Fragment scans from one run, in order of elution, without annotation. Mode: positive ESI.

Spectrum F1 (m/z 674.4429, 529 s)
m/z | 89.061 | 99.081 | 108.083 | 115.076 | 117.090 | 133.084 | 146.099 | 151.088 | 157.125 | 177.113 | 261.135 | 305.156 | 315.197 | 333.183 | 405.251 | 433.264 | 447.278 | 477.303 | 479.277 | 483.282 | 491.308 | 505.337 | 521.322 | 542.315 | 565.365 | 571.841 | 606.386 | 614.746 | 615.077 | 669.400 | 670.954 | 671.450 | 671.737 | 671.967 | 672.344 | 674.438
rel. int. | 10 | 11 | 15 | 13 | 13 | 26 | 10 | 15 | 12 | 16 | 12 | 14 | 10 | 10 | 10 | 12 | 16 | 10 | 10 | 12 | 11 | 10 | 15 | 10 | 11 | 12 | 10 | 14 | 18 | 10 | 23 | 27 | 13 | 15 | 12 | 100

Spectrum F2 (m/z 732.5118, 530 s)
m/z | 79.079 | 99.082 | 101.098 | 115.077 | 117.092 | 133.085 | 144.078 | 147.065 | 147.103 | 157.123 | 175.135 | 233.178 | 327.222 | 343.224 | 361.217 | 389.252 | 417.250 | 419.263 | 420.258 | 447.293 | 477.301 | 505.341 | 535.349 | 593.396 | 619.422 | 651.428 | 652.436 | 673.430 | 699.988 | 700.463 | 728.477 | 728.980 | 729.482 | 729.581 | 729.986 | 730.484
rel. int. | 19 | 18 | 20 | 22 | 47 | 18 | 16 | 18 | 24 | 31 | 39 | 20 | 16 | 24 | 45 | 41 | 22 | 41 | 18 | 25 | 29 | 24 | 18 | 18 | 17 | 22 | 17 | 23 | 26 | 33 | 42 | 100 | 76 | 23 | 37 | 43

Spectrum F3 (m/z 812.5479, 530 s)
m/z | 99.080 | 103.039 | 117.091 | 157.122 | 166.089 | 175.137 | 191.092 | 233.177 | 243.156 | 249.132 | 347.170 | 371.238 | 405.209 | 447.290 | 449.268 | 463.254 | 464.255 | 505.342 | 521.285 | 545.376 | 579.333 | 621.412 | 637.379 | 638.379 | 695.425 | 696.405 | 696.446 | 739.525 | 753.461 | 755.468 | 779.513 | 809.013 | 809.519 | 810.043 | 810.540 | 811.026
rel. int. | 26 | 66 | 100 | 30 | 21 | 37 | 31 | 21 | 21 | 23 | 37 | 32 | 44 | 24 | 22 | 23 | 25 | 24 | 43 | 23 | 38 | 24 | 53 | 21 | 26 | 23 | 22 | 27 | 51 | 26 | 26 | 23 | 55 | 23 | 44 | 29

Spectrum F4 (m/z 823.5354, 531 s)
m/z | 80.947 | 99.081 | 103.039 | 108.084 | 115.075 | 117.089 | 118.094 | 157.105 | 157.121 | 163.095 | 175.134 | 194.099 | 233.169 | 313.198 | 347.164 | 353.230 | 371.234 | 389.251 | 405.202 | 429.277 | 447.286 | 448.288 | 454.170 | 521.293 | 563.364 | 579.327 | 599.366 | 609.375 | 619.385 | 621.407 | 679.461 | 695.410 | 753.454 | 795.537 | 811.496 | 823.534
rel. int. | 3 | 5 | 2 | 7 | 8 | 8 | 4 | 3 | 4 | 3 | 4 | 3 | 5 | 3 | 3 | 3 | 4 | 3 | 5 | 3 | 7 | 2 | 2 | 3 | 6 | 2 | 2 | 4 | 3 | 3 | 3 | 3 | 3 | 2 | 4 | 100

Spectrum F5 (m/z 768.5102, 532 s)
m/z | 103.037 | 115.073 | 117.090 | 133.084 | 157.122 | 161.079 | 175.130 | 186.120 | 219.119 | 233.169 | 331.203 | 375.192 | 389.243 | 429.279 | 433.235 | 434.238 | 447.285 | 491.274 | 492.282 | 549.314 | 550.318 | 607.357 | 663.378 | 665.393 | 666.402 | 707.454 | 707.789 | 723.113 | 723.439 | 724.443 | 765.501 | 766.006 | 766.347 | 766.492 | 766.815 | 767.010
rel. int. | 73 | 48 | 100 | 26 | 29 | 33 | 39 | 54 | 33 | 41 | 51 | 56 | 39 | 28 | 58 | 29 | 36 | 49 | 28 | 32 | 30 | 52 | 32 | 50 | 42 | 38 | 29 | 26 | 52 | 32 | 48 | 52 | 29 | 30 | 58 | 28

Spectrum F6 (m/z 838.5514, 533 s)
m/z | 81.072 | 117.054 | 117.089 | 137.111 | 151.084 | 157.103 | 157.121 | 175.130 | 177.113 | 186.127 | 233.173 | 244.157 | 311.192 | 313.194 | 319.166 | 331.204 | 377.206 | 381.237 | 389.251 | 391.227 | 438.783 | 447.289 | 467.302 | 467.807 | 493.285 | 501.318 | 505.323 | 506.336 | 563.370 | 609.379 | 612.904 | 621.407 | 725.454 | 783.514 | 784.492 | 838.551
rel. int. | 3 | 4 | 10 | 3 | 3 | 5 | 4 | 6 | 3 | 6 | 3 | 5 | 4 | 3 | 6 | 4 | 4 | 3 | 4 | 3 | 4 | 5 | 4 | 4 | 5 | 3 | 3 | 3 | 7 | 3 | 4 | 3 | 3 | 4 | 3 | 100

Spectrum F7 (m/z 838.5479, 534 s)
m/z | 97.063 | 115.073 | 117.089 | 151.083 | 157.121 | 175.130 | 177.113 | 186.123 | 207.124 | 214.135 | 233.171 | 247.821 | 313.188 | 331.204 | 351.212 | 371.227 | 377.206 | 409.252 | 435.251 | 438.772 | 447.295 | 453.218 | 491.273 | 493.294 | 505.322 | 525.874 | 563.374 | 564.353 | 667.420 | 680.432 | 690.093 | 783.490 | 784.490 | 835.029 | 835.503 | 838.549
rel. int. | 3 | 6 | 4 | 4 | 4 | 9 | 4 | 5 | 3 | 3 | 4 | 3 | 4 | 3 | 3 | 5 | 3 | 5 | 3 | 4 | 4 | 4 | 4 | 4 | 4 | 4 | 3 | 3 | 5 | 3 | 3 | 7 | 4 | 3 | 4 | 100

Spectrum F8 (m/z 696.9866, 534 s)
m/z | 99.079 | 103.041 | 108.082 | 115.074 | 117.090 | 118.099 | 133.084 | 144.078 | 157.122 | 173.080 | 175.130 | 186.119 | 215.147 | 233.171 | 234.175 | 291.211 | 313.193 | 330.187 | 331.202 | 332.222 | 353.214 | 381.215 | 389.244 | 390.253 | 403.240 | 447.286 | 448.289 | 505.324 | 506.271 | 563.370 | 570.331 | 619.397 | 621.412 | 623.355 | 667.376 | 694.097
rel. int. | 66 | 37 | 31 | 41 | 97 | 30 | 37 | 29 | 53 | 31 | 66 | 29 | 27 | 27 | 28 | 33 | 41 | 33 | 50 | 27 | 40 | 33 | 57 | 30 | 24 | 69 | 36 | 100 | 27 | 80 | 25 | 27 | 51 | 25 | 34 | 25

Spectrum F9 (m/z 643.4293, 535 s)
m/z | 99.078 | 108.083 | 117.092 | 129.101 | 133.086 | 151.065 | 157.120 | 166.088 | 175.132 | 176.130 | 177.109 | 313.198 | 375.225 | 389.238 | 433.253 | 437.226 | 447.290 | 468.274 | 481.254 | 487.315 | 491.299 | 505.331 | 509.247 | 597.333 | 605.397 | 623.833 | 625.366 | 637.390
rel. int. | 42 | 88 | 85 | 37 | 84 | 61 | 58 | 56 | 48 | 46 | 46 | 68 | 43 | 100 | 39 | 79 | 45 | 46 | 37 | 45 | 45 | 45 | 38 | 49 | 65 | 37 | 37 | 44

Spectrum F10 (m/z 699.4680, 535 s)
m/z | 87.043 | 99.080 | 115.073 | 117.090 | 133.082 | 151.069 | 157.120 | 175.131 | 177.112 | 233.173 | 291.212 | 313.195 | 331.205 | 346.187 | 349.174 | 377.211 | 389.246 | 415.245 | 418.240 | 432.236 | 433.748 | 447.288 | 448.287 | 461.264 | 505.324 | 545.354 | 554.337 | 563.366 | 564.367 | 603.386 | 621.409 | 644.084 | 678.754 | 699.468
rel. int. | 2 | 2 | 2 | 4 | 1 | 1 | 2 | 4 | 1 | 2 | 1 | 1 | 3 | 1 | 1 | 1 | 3 | 1 | 1 | 1 | 1 | 3 | 1 | 1 | 3 | 1 | 1 | 2 | 1 | 1 | 1 | 1 | 1 | 100

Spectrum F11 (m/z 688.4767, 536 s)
m/z | 97.064 | 99.078 | 115.074 | 117.089 | 133.086 | 157.105 | 157.115 | 175.131 | 177.113 | 215.157 | 233.171 | 255.156 | 313.197 | 314.199 | 331.203 | 332.203 | 371.233 | 389.245 | 390.247 | 429.275 | 432.250 | 447.286 | 448.291 | 487.316 | 497.301 | 503.310 | 504.318 | 505.325 | 506.337 | 563.370 | 564.372 | 621.411 | 622.414 | 678.440 | 679.451 | 686.439
rel. int. | 13 | 17 | 22 | 80 | 24 | 25 | 19 | 24 | 13 | 13 | 21 | 31 | 42 | 19 | 37 | 16 | 18 | 85 | 31 | 27 | 17 | 100 | 42 | 18 | 16 | 26 | 20 | 71 | 15 | 65 | 31 | 74 | 14 | 14 | 45 | 24

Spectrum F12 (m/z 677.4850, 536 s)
m/z | 87.041 | 99.079 | 101.096 | 103.037 | 108.085 | 115.074 | 116.077 | 117.089 | 118.094 | 133.083 | 157.122 | 175.132 | 233.170 | 251.185 | 291.214 | 349.242 | 351.246 | 367.260 | 391.224 | 447.275 | 461.275 | 465.266 | 483.291 | 546.334 | 565.318 | 570.300 | 619.403 | 623.391 | 630.067 | 630.394 | 674.091 | 674.435 | 674.509 | 674.759 | 675.097 | 675.438
rel. int. | 37 | 39 | 27 | 26 | 35 | 51 | 26 | 100 | 18 | 27 | 53 | 58 | 27 | 27 | 23 | 19 | 28 | 24 | 20 | 20 | 26 | 22 | 20 | 22 | 20 | 24 | 30 | 20 | 19 | 30 | 34 | 29 | 25 | 25 | 31 | 22

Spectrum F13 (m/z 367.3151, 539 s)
m/z | 95.044 | 133.103 | 149.134 | 155.037 | 164.110 | 164.150 | 175.080 | 178.052 | 182.045 | 190.222 | 195.181 | 199.083 | 201.872 | 203.060 | 208.102 | 212.082 | 215.138 | 243.070 | 256.150 | 259.086 | 259.236 | 266.149 | 285.132 | 294.230 | 303.218 | 305.076 | 307.156 | 321.229 | 324.204 | 324.322 | 327.223 | 329.127 | 329.246 | 331.178 | 365.222 | 367.317
rel. int. | 37 | 48 | 36 | 43 | 40 | 37 | 41 | 54 | 31 | 41 | 38 | 35 | 32 | 34 | 34 | 31 | 40 | 41 | 32 | 35 | 35 | 30 | 32 | 37 | 30 | 34 | 35 | 32 | 37 | 91 | 61 | 32 | 40 | 31 | 37 | 100

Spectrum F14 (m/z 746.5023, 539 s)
m/z | 80.951 | 87.041 | 99.080 | 115.073 | 117.053 | 117.091 | 151.085 | 157.120 | 166.087 | 175.099 | 175.134 | 186.123 | 215.146 | 233.173 | 331.171 | 367.257 | 389.207 | 389.251 | 391.227 | 446.273 | 447.254 | 447.282 | 465.288 | 503.330 | 505.300 | 519.329 | 563.335 | 563.371 | 581.339 | 609.399 | 621.396 | 679.431 | 680.416 | 737.386 | 737.456 | 743.383
rel. int. | 31 | 40 | 79 | 70 | 100 | 85 | 31 | 51 | 88 | 56 | 43 | 48 | 31 | 93 | 33 | 55 | 75 | 45 | 31 | 32 | 41 | 57 | 32 | 50 | 50 | 40 | 49 | 41 | 35 | 44 | 32 | 37 | 39 | 38 | 74 | 31

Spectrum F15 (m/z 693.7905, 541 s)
m/z | 87.041 | 97.066 | 99.083 | 103.038 | 117.089 | 133.087 | 175.134 | 177.115 | 186.121 | 197.117 | 233.174 | 255.156 | 313.198 | 319.169 | 329.195 | 371.235 | 380.243 | 391.229 | 437.224 | 484.299 | 505.336 | 526.833 | 541.351 | 563.375 | 595.361 | 627.355 | 634.411 | 637.411 | 674.120 | 679.454 | 693.785
rel. int. | 9 | 10 | 19 | 13 | 20 | 15 | 27 | 14 | 10 | 9 | 15 | 13 | 10 | 13 | 11 | 10 | 10 | 11 | 16 | 11 | 20 | 13 | 13 | 13 | 10 | 10 | 12 | 9 | 9 | 10 | 100

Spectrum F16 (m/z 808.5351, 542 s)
m/z | 87.044 | 99.083 | 103.041 | 108.085 | 115.075 | 117.090 | 135.104 | 157.122 | 161.078 | 175.133 | 176.141 | 186.124 | 233.174 | 255.154 | 313.200 | 371.248 | 375.200 | 387.230 | 389.247 | 403.234 | 433.237 | 447.292 | 448.301 | 487.336 | 491.275 | 505.340 | 549.321 | 563.376 | 607.363 | 620.405 | 621.410 | 665.414 | 779.527 | 781.486 | 783.487 | 808.533
rel. int. | 3 | 3 | 3 | 5 | 2 | 5 | 2 | 4 | 2 | 6 | 2 | 3 | 2 | 3 | 2 | 2 | 2 | 2 | 5 | 2 | 2 | 2 | 2 | 2 | 4 | 2 | 3 | 4 | 3 | 2 | 3 | 2 | 2 | 4 | 2 | 100

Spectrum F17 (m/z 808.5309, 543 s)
m/z | 99.080 | 103.037 | 115.075 | 117.091 | 133.083 | 147.064 | 157.122 | 175.132 | 179.104 | 186.124 | 233.172 | 313.196 | 375.196 | 389.246 | 433.237 | 433.283 | 445.276 | 447.247 | 447.290 | 465.240 | 491.289 | 505.335 | 549.324 | 563.371 | 607.362 | 621.420 | 665.406 | 666.417 | 679.462 | 680.461 | 723.458 | 756.808 | 779.528 | 781.493 | 805.855 | 808.530
rel. int. | 4 | 3 | 4 | 5 | 2 | 2 | 4 | 11 | 2 | 4 | 2 | 2 | 2 | 5 | 3 | 2 | 3 | 3 | 2 | 2 | 2 | 4 | 2 | 4 | 3 | 2 | 2 | 2 | 3 | 2 | 2 | 2 | 3 | 3 | 2 | 100

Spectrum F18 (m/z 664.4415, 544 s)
m/z | 80.056 | 89.059 | 99.080 | 102.065 | 108.084 | 115.077 | 117.090 | 133.084 | 141.016 | 144.080 | 173.074 | 175.131 | 233.174 | 313.203 | 361.216 | 391.232 | 424.261 | 431.277 | 440.766 | 447.291 | 451.211 | 454.785 | 469.271 | 475.283 | 477.326 | 481.260 | 498.289 | 549.334 | 563.365 | 579.367 | 607.393 | 621.406 | 662.733
rel. int. | 41 | 49 | 57 | 56 | 70 | 100 | 75 | 83 | 42 | 44 | 42 | 54 | 71 | 55 | 45 | 42 | 39 | 41 | 48 | 68 | 44 | 45 | 43 | 48 | 44 | 55 | 73 | 53 | 43 | 52 | 40 | 55 | 40

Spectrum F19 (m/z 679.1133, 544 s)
m/z | 103.037 | 115.073 | 117.089 | 133.086 | 144.078 | 157.102 | 157.120 | 166.087 | 175.132 | 177.110 | 197.111 | 219.155 | 233.177 | 235.122 | 255.155 | 305.145 | 331.210 | 338.180 | 347.178 | 361.214 | 407.217 | 433.235 | 445.270 | 447.292 | 463.281 | 505.325 | 506.326 | 525.279 | 542.837 | 563.370 | 583.319 | 622.403 | 624.094 | 636.420 | 676.093 | 679.107
rel. int. | 15 | 18 | 41 | 28 | 12 | 17 | 13 | 13 | 13 | 11 | 12 | 13 | 16 | 11 | 18 | 11 | 13 | 11 | 11 | 12 | 12 | 13 | 11 | 15 | 13 | 23 | 12 | 22 | 12 | 11 | 11 | 12 | 12 | 12 | 11 | 100

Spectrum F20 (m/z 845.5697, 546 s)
m/z | 87.043 | 99.081 | 108.083 | 115.075 | 117.090 | 133.089 | 157.102 | 157.122 | 173.119 | 175.132 | 177.112 | 186.123 | 206.137 | 215.145 | 233.175 | 235.159 | 291.220 | 313.201 | 331.207 | 333.186 | 371.246 | 425.307 | 447.287 | 449.272 | 450.286 | 505.328 | 507.312 | 545.361 | 563.375 | 621.410 | 623.395 | 624.394 | 680.458 | 739.480 | 797.522 | 845.569
rel. int. | 3 | 4 | 5 | 5 | 6 | 3 | 4 | 3 | 3 | 7 | 4 | 5 | 3 | 3 | 5 | 4 | 3 | 2 | 4 | 3 | 3 | 3 | 5 | 3 | 2 | 5 | 3 | 4 | 3 | 3 | 5 | 5 | 3 | 4 | 3 | 100

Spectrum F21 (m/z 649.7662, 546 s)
m/z | 99.078 | 103.036 | 108.085 | 115.075 | 117.090 | 124.082 | 133.087 | 157.122 | 175.134 | 233.173 | 309.280 | 317.175 | 331.214 | 389.253 | 418.246 | 422.274 | 425.245 | 437.238 | 439.280 | 447.286 | 449.274 | 465.258 | 475.282 | 495.278 | 505.331 | 509.290 | 535.829 | 553.319 | 563.371 | 567.322 | 611.357 | 621.419 | 625.376 | 647.461 | 649.757
rel. int. | 7 | 11 | 9 | 10 | 23 | 9 | 27 | 8 | 13 | 10 | 9 | 7 | 9 | 11 | 8 | 7 | 7 | 7 | 8 | 16 | 8 | 8 | 8 | 8 | 18 | 8 | 7 | 9 | 9 | 9 | 12 | 9 | 9 | 8 | 100

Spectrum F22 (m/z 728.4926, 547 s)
m/z | 87.063 | 97.062 | 99.079 | 103.036 | 115.077 | 117.090 | 133.085 | 157.100 | 157.120 | 175.133 | 177.113 | 186.126 | 215.161 | 233.175 | 255.157 | 313.193 | 319.174 | 331.209 | 389.247 | 426.249 | 447.289 | 505.334 | 506.333 | 545.365 | 563.373 | 564.377 | 612.400 | 621.417 | 622.418 | 679.461 | 680.467 | 681.436 | 726.472 | 726.776 | 726.827 | 728.494
rel. int. | 1 | 1 | 2 | 1 | 1 | 4 | 1 | 1 | 3 | 5 | 2 | 2 | 1 | 2 | 2 | 2 | 1 | 2 | 6 | 1 | 5 | 5 | 1 | 1 | 4 | 2 | 1 | 3 | 1 | 1 | 1 | 1 | 1 | 1 | 1 | 100

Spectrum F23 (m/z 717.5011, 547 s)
m/z | 108.084 | 115.077 | 117.090 | 133.085 | 144.079 | 157.124 | 175.132 | 176.133 | 186.122 | 188.099 | 233.176 | 255.157 | 313.196 | 314.199 | 331.206 | 332.215 | 371.243 | 387.237 | 389.248 | 390.249 | 411.246 | 445.274 | 447.290 | 448.292 | 487.324 | 503.312 | 505.331 | 506.338 | 561.362 | 563.371 | 564.378 | 565.383 | 621.416 | 622.416 | 679.456 | 680.461
rel. int. | 18 | 29 | 79 | 15 | 17 | 26 | 38 | 15 | 17 | 13 | 31 | 15 | 28 | 15 | 45 | 14 | 27 | 18 | 74 | 21 | 13 | 24 | 96 | 18 | 18 | 23 | 100 | 30 | 19 | 36 | 23 | 12 | 48 | 21 | 49 | 22

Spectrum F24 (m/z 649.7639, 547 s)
m/z | 97.065 | 103.038 | 115.074 | 117.089 | 133.085 | 157.121 | 175.133 | 233.172 | 255.152 | 313.200 | 319.174 | 321.238 | 353.201 | 371.242 | 389.251 | 393.206 | 405.242 | 415.245 | 418.259 | 437.235 | 447.290 | 454.266 | 463.274 | 466.296 | 505.327 | 553.320 | 563.363 | 585.374 | 621.410 | 625.367 | 648.068 | 649.756
rel. int. | 7 | 11 | 12 | 16 | 13 | 18 | 19 | 9 | 7 | 8 | 6 | 8 | 7 | 13 | 13 | 8 | 9 | 9 | 7 | 12 | 13 | 6 | 7 | 7 | 6 | 6 | 8 | 8 | 8 | 9 | 11 | 100

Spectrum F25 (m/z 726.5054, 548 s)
m/z | 89.058 | 99.079 | 115.074 | 117.090 | 133.085 | 157.103 | 157.119 | 175.129 | 177.112 | 186.122 | 197.114 | 233.172 | 313.196 | 331.204 | 349.181 | 371.235 | 375.210 | 389.249 | 390.253 | 403.251 | 445.268 | 447.287 | 448.286 | 469.276 | 505.328 | 506.327 | 563.369 | 564.373 | 619.393 | 621.411 | 668.435 | 679.455 | 680.447 | 681.427 | 723.694
rel. int. | 21 | 37 | 51 | 100 | 35 | 23 | 23 | 54 | 36 | 37 | 24 | 48 | 26 | 32 | 34 | 21 | 32 | 54 | 24 | 22 | 23 | 73 | 27 | 24 | 58 | 24 | 57 | 27 | 28 | 68 | 22 | 26 | 22 | 25 | 23

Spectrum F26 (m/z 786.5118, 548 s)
m/z | 108.084 | 115.073 | 117.089 | 157.121 | 175.098 | 175.133 | 186.122 | 233.138 | 233.173 | 313.196 | 323.183 | 331.172 | 331.204 | 389.212 | 389.243 | 390.248 | 419.256 | 433.263 | 447.289 | 486.344 | 487.316 | 505.293 | 505.329 | 563.366 | 564.391 | 620.397 | 621.407 | 622.386 | 622.414 | 679.445 | 709.468 | 719.485 | 731.819 | 757.520 | 767.503 | 786.510
rel. int. | 4 | 5 | 8 | 3 | 2 | 6 | 3 | 3 | 3 | 4 | 2 | 3 | 3 | 2 | 8 | 2 | 5 | 2 | 8 | 3 | 3 | 4 | 9 | 4 | 3 | 3 | 4 | 3 | 2 | 3 | 3 | 2 | 2 | 3 | 3 | 100

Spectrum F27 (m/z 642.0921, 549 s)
m/z | 108.084 | 115.074 | 117.090 | 133.087 | 144.074 | 175.131 | 233.172 | 313.192 | 315.172 | 331.204 | 348.205 | 364.206 | 371.241 | 372.230 | 375.208 | 380.245 | 389.242 | 390.248 | 391.227 | 393.210 | 411.236 | 445.266 | 447.287 | 469.282 | 482.292 | 497.322 | 503.304 | 505.327 | 506.340 | 527.320 | 563.376 | 567.325 | 634.413 | 639.407 | 639.740 | 640.413
rel. int. | 31 | 27 | 39 | 43 | 35 | 39 | 38 | 32 | 37 | 51 | 29 | 32 | 34 | 28 | 35 | 36 | 80 | 27 | 28 | 41 | 60 | 29 | 77 | 47 | 27 | 30 | 37 | 46 | 27 | 40 | 40 | 29 | 28 | 100 | 47 | 41

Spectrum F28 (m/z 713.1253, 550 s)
m/z | 87.042 | 99.079 | 108.084 | 115.074 | 117.089 | 133.083 | 144.074 | 157.120 | 175.132 | 177.108 | 195.088 | 233.173 | 317.174 | 363.200 | 389.246 | 410.245 | 419.251 | 431.247 | 433.274 | 447.280 | 448.263 | 455.260 | 463.284 | 477.300 | 505.321 | 594.387 | 621.404 | 623.391 | 649.400 | 667.407 | 669.390 | 682.419 | 683.412 | 710.449 | 711.422 | 713.124
rel. int. | 5 | 4 | 7 | 10 | 9 | 6 | 6 | 5 | 8 | 6 | 4 | 5 | 4 | 4 | 8 | 6 | 5 | 4 | 4 | 4 | 4 | 4 | 4 | 5 | 5 | 4 | 4 | 4 | 5 | 5 | 4 | 4 | 4 | 5 | 8 | 100

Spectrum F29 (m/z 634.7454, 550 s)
m/z | 103.038 | 108.083 | 115.073 | 117.092 | 133.083 | 157.118 | 175.134 | 186.122 | 233.171 | 313.195 | 331.205 | 349.179 | 353.208 | 381.241 | 389.244 | 393.209 | 395.226 | 405.203 | 407.221 | 433.270 | 446.761 | 447.286 | 447.777 | 453.261 | 460.278 | 489.308 | 505.328 | 534.328 | 563.368 | 581.352 | 621.405 | 634.742
rel. int. | 7 | 9 | 11 | 6 | 8 | 7 | 8 | 8 | 10 | 11 | 7 | 7 | 6 | 8 | 22 | 7 | 7 | 11 | 6 | 7 | 7 | 10 | 7 | 7 | 7 | 6 | 10 | 11 | 8 | 6 | 9 | 100

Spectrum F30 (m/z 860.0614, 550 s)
m/z | 101.094 | 103.038 | 108.082 | 115.072 | 117.088 | 157.119 | 172.089 | 175.130 | 177.119 | 186.122 | 233.170 | 263.140 | 313.195 | 343.169 | 361.175 | 375.233 | 419.214 | 419.259 | 447.285 | 505.321 | 549.329 | 559.328 | 563.370 | 607.366 | 679.459 | 737.459 | 737.498 | 767.449 | 795.540 | 805.507 | 805.832 | 806.188 | 823.525 | 830.562 | 858.552 | 860.058
rel. int. | 4 | 5 | 4 | 7 | 9 | 4 | 3 | 6 | 4 | 4 | 3 | 3 | 6 | 2 | 4 | 3 | 4 | 3 | 4 | 4 | 3 | 2 | 7 | 3 | 2 | 3 | 2 | 3 | 2 | 3 | 3 | 3 | 3 | 4 | 3 | 100

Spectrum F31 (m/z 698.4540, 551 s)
m/z | 87.046 | 89.057 | 99.078 | 115.073 | 117.090 | 133.085 | 157.118 | 165.097 | 175.132 | 177.111 | 197.119 | 255.150 | 316.181 | 319.167 | 347.198 | 349.183 | 371.236 | 381.231 | 391.222 | 393.205 | 418.247 | 433.254 | 435.257 | 454.266 | 454.769 | 469.275 | 493.292 | 505.327 | 507.303 | 537.320 | 593.373 | 637.412 | 639.084 | 652.414 | 695.439 | 698.451
rel. int. | 6 | 5 | 8 | 6 | 10 | 15 | 6 | 4 | 5 | 7 | 4 | 5 | 5 | 5 | 4 | 7 | 5 | 4 | 5 | 6 | 6 | 4 | 5 | 4 | 7 | 6 | 5 | 4 | 4 | 5 | 5 | 6 | 4 | 5 | 5 | 100

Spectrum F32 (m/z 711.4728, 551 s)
m/z | 87.042 | 89.058 | 99.079 | 103.038 | 108.082 | 115.075 | 117.090 | 118.093 | 133.085 | 144.074 | 157.120 | 177.112 | 221.141 | 305.150 | 324.174 | 324.676 | 361.225 | 374.192 | 389.245 | 393.209 | 419.257 | 421.237 | 432.261 | 440.269 | 463.289 | 489.303 | 491.289 | 505.324 | 513.805 | 521.319 | 554.300 | 563.324 | 599.853 | 623.389 | 651.404 | 653.410
rel. int. | 36 | 39 | 52 | 36 | 47 | 57 | 100 | 38 | 82 | 66 | 68 | 74 | 37 | 39 | 42 | 36 | 49 | 44 | 49 | 39 | 43 | 38 | 37 | 43 | 49 | 47 | 40 | 41 | 40 | 37 | 37 | 40 | 37 | 41 | 48 | 82

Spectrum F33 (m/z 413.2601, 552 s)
m/z | 91.051 | 98.969 | 107.037 | 119.087 | 120.089 | 123.083 | 132.097 | 137.100 | 142.933 | 147.045 | 152.075 | 171.015 | 179.025 | 184.064 | 189.013 | 193.115 | 198.132 | 201.157 | 225.135 | 239.027 | 279.203 | 295.331 | 299.124 | 301.137 | 302.147 | 313.169 | 328.222 | 329.254 | 365.227 | 369.162 | 393.227 | 395.367 | 400.224 | 410.460 | 411.470 | 413.259
rel. int. | 9 | 8 | 12 | 14 | 9 | 10 | 9 | 9 | 8 | 8 | 9 | 10 | 8 | 8 | 13 | 10 | 8 | 8 | 8 | 9 | 10 | 10 | 9 | 66 | 13 | 11 | 10 | 8 | 10 | 13 | 8 | 9 | 9 | 22 | 20 | 100

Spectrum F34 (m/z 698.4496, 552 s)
m/z | 87.041 | 99.079 | 115.073 | 117.087 | 133.082 | 151.081 | 233.170 | 338.197 | 345.192 | 349.192 | 381.214 | 391.227 | 393.202 | 397.222 | 405.245 | 419.257 | 433.272 | 445.262 | 447.280 | 469.281 | 477.254 | 477.291 | 479.279 | 498.807 | 527.318 | 563.365 | 578.342 | 579.364 | 643.758 | 667.412 | 669.386 | 695.438 | 698.448
rel. int. | 3 | 4 | 4 | 8 | 7 | 3 | 4 | 5 | 3 | 4 | 4 | 4 | 3 | 3 | 4 | 5 | 4 | 4 | 5 | 3 | 4 | 3 | 4 | 4 | 4 | 4 | 4 | 4 | 3 | 4 | 4 | 4 | 100

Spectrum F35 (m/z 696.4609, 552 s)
m/z | 89.058 | 99.081 | 117.089 | 133.085 | 157.118 | 166.084 | 175.130 | 177.110 | 195.124 | 233.171 | 353.198 | 360.206 | 389.242 | 403.235 | 405.234 | 411.241 | 419.251 | 432.264 | 447.281 | 451.245 | 475.283 | 491.303 | 505.322 | 521.325 | 523.304 | 623.395 | 625.367 | 637.411 | 669.388 | 670.406 | 681.422
rel. int. | 51 | 38 | 100 | 88 | 71 | 39 | 80 | 41 | 36 | 65 | 37 | 54 | 49 | 42 | 46 | 45 | 54 | 42 | 51 | 38 | 36 | 52 | 46 | 44 | 46 | 37 | 70 | 36 | 35 | 39 | 44

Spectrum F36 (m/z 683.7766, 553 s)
m/z | 87.043 | 115.072 | 117.089 | 133.083 | 157.121 | 175.132 | 177.112 | 197.111 | 233.169 | 285.163 | 305.149 | 319.164 | 331.183 | 333.183 | 349.177 | 363.196 | 405.237 | 407.223 | 417.255 | 449.264 | 491.314 | 505.325 | 507.318 | 537.318 | 541.336 | 545.350 | 553.326 | 565.333 | 565.363 | 579.359 | 667.395 | 681.423 | 683.771
rel. int. | 4 | 5 | 7 | 7 | 6 | 5 | 9 | 4 | 4 | 4 | 4 | 5 | 4 | 4 | 8 | 4 | 7 | 5 | 4 | 6 | 4 | 5 | 5 | 5 | 4 | 4 | 4 | 5 | 5 | 5 | 5 | 5 | 100

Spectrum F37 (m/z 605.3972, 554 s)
m/z | 101.060 | 108.085 | 115.073 | 117.089 | 133.081 | 175.131 | 177.112 | 313.196 | 331.206 | 359.192 | 389.249 | 390.248 | 391.220 | 403.238 | 409.759 | 432.274 | 435.252 | 439.275 | 447.286 | 448.286 | 460.275 | 461.283 | 480.277 | 490.302 | 505.327 | 519.318 | 563.361 | 595.359 | 603.402 | 605.389
rel. int. | 6 | 10 | 6 | 15 | 7 | 9 | 6 | 10 | 8 | 6 | 17 | 7 | 8 | 9 | 7 | 6 | 7 | 6 | 8 | 9 | 9 | 6 | 6 | 9 | 9 | 7 | 8 | 8 | 8 | 100

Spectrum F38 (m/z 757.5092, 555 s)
m/z | 87.042 | 108.084 | 115.073 | 116.079 | 117.088 | 133.083 | 144.074 | 157.101 | 157.120 | 175.130 | 177.106 | 233.171 | 305.152 | 331.204 | 363.189 | 382.219 | 387.228 | 389.242 | 418.252 | 425.255 | 447.285 | 448.294 | 451.239 | 468.287 | 484.283 | 505.327 | 563.368 | 621.410 | 679.451 | 680.451 | 681.437 | 697.445 | 712.784 | 713.127 | 737.489 | 757.507
rel. int. | 2 | 2 | 2 | 2 | 10 | 3 | 3 | 2 | 3 | 7 | 3 | 5 | 2 | 2 | 2 | 2 | 2 | 4 | 2 | 2 | 8 | 2 | 2 | 2 | 2 | 7 | 2 | 4 | 4 | 3 | 2 | 2 | 3 | 2 | 2 | 100

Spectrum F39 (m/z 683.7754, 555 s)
m/z | 87.041 | 89.060 | 99.079 | 108.084 | 117.088 | 133.084 | 158.088 | 177.112 | 188.103 | 219.161 | 344.172 | 389.241 | 393.201 | 408.232 | 418.249 | 433.749 | 437.237 | 447.278 | 453.298 | 481.254 | 505.322 | 520.308 | 521.310 | 549.355 | 549.846 | 607.387 | 607.873 | 663.419 | 683.772
rel. int. | 3 | 4 | 8 | 3 | 4 | 5 | 3 | 4 | 3 | 4 | 3 | 5 | 4 | 3 | 3 | 3 | 5 | 3 | 3 | 5 | 4 | 4 | 3 | 5 | 4 | 4 | 3 | 4 | 100

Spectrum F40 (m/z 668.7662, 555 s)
m/z | 87.043 | 99.078 | 101.057 | 103.040 | 108.082 | 115.072 | 117.089 | 144.075 | 157.122 | 175.132 | 177.109 | 233.173 | 361.211 | 389.243 | 391.224 | 395.227 | 403.236 | 411.249 | 495.271 | 505.325 | 507.307 | 534.333 | 541.330 | 553.307 | 555.333 | 611.355 | 623.393 | 666.400 | 668.762
rel. int. | 5 | 6 | 5 | 6 | 10 | 11 | 13 | 5 | 9 | 9 | 8 | 7 | 8 | 8 | 5 | 5 | 7 | 5 | 6 | 10 | 5 | 5 | 6 | 7 | 6 | 6 | 7 | 6 | 100

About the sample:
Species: Mus musculus
Instrument: maXis
Study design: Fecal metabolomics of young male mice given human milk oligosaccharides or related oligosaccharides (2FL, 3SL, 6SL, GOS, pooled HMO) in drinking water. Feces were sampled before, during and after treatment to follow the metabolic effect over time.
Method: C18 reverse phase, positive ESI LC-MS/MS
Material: feces
Treatment: drinking water only (control)
Time: day after treatment: d17
Treatment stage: Post-treatment
